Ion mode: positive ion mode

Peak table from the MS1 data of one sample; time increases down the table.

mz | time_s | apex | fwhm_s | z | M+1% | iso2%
397.327 | 998 | 3.6e1 | 6 | - | - | -
589.540 | 998 | 3.1e1 | 4 | - | - | -
338.341 | 998 | 2.9e1 | 12 | - | - | -
629.587 | 998 | 2.6e1 | 5 | - | - | -
718.700 | 998 | 2.1e1 | 6 | - | - | -
655.601 | 998 | 2.0e1 | 4 | - | - | -
452.422 | 998 | 1.2e1 | 4 | - | - | -
602.570 | 999 | 6.0e1 | 4 | - | - | -
660.656 | 999 | 5.1e1 | 4 | - | - | -
485.373 | 999 | 4.7e1 | 6 | - | - | -
549.510 | 999 | 3.6e1 | 9 | - | - | -
663.661 | 999 | 2.8e1 | 7 | - | - | -
587.521 | 999 | 2.1e1 | 3 | - | - | -
707.696 | 999 | 1.8e1 | 4 | - | - | -
515.532 | 999 | 1.7e1 | 4 | - | - | -
112.113 | 999 | 1.5e1 | 3 | - | - | -
362.927 | 999 | 4.7e1 | 4 | - | - | -
575.534 | 999 | 2.9e1 | 10 | - | - | -
698.651 | 999 | 2.6e1 | 4 | - | - | -
547.493 | 999 | 2.4e1 | 7 | - | - | -
657.617 | 999 | 2.3e1 | 6 | - | - | -
703.701 | 999 | 1.6e1 | 6 | - | - | -
473.325 | 999 | 1.3e1 | 5 | - | - | -
429.246 | 1000 | 5.4e1 | 6 | - | - | -
609.613 | 1000 | 5.0e1 | 4 | - | - | -
647.626 | 1000 | 3.7e1 | 7 | - | - | -
513.503 | 1000 | 2.0e1 | 5 | - | - | -
673.625 | 1000 | 1.8e1 | 3 | - | - | -
515.351 | 1000 | 1.2e1 | 4 | - | - | -
591.569 | 1000 | 3.6e1 | 4 | - | - | -
167.034 | 1000 | 3.0e1 | 4 | - | - | -
525.511 | 1000 | 2.7e1 | 6 | - | - | -
598.531 | 1000 | 2.3e1 | 5 | - | - | -
436.338 | 1000 | 2.2e1 | 4 | - | - | -
478.435 | 1000 | 2.1e1 | 4 | - | - | -
341.261 | 1000 | 1.9e1 | 8 | - | - | -
624.640 | 1001 | 5.8e1 | 13 | - | - | -
644.604 | 1001 | 5.8e1 | 5 | - | - | -
595.600 | 1001 | 5.6e1 | 25 | - | - | -
279.160 | 1001 | 3.6e1 | 4 | - | - | -
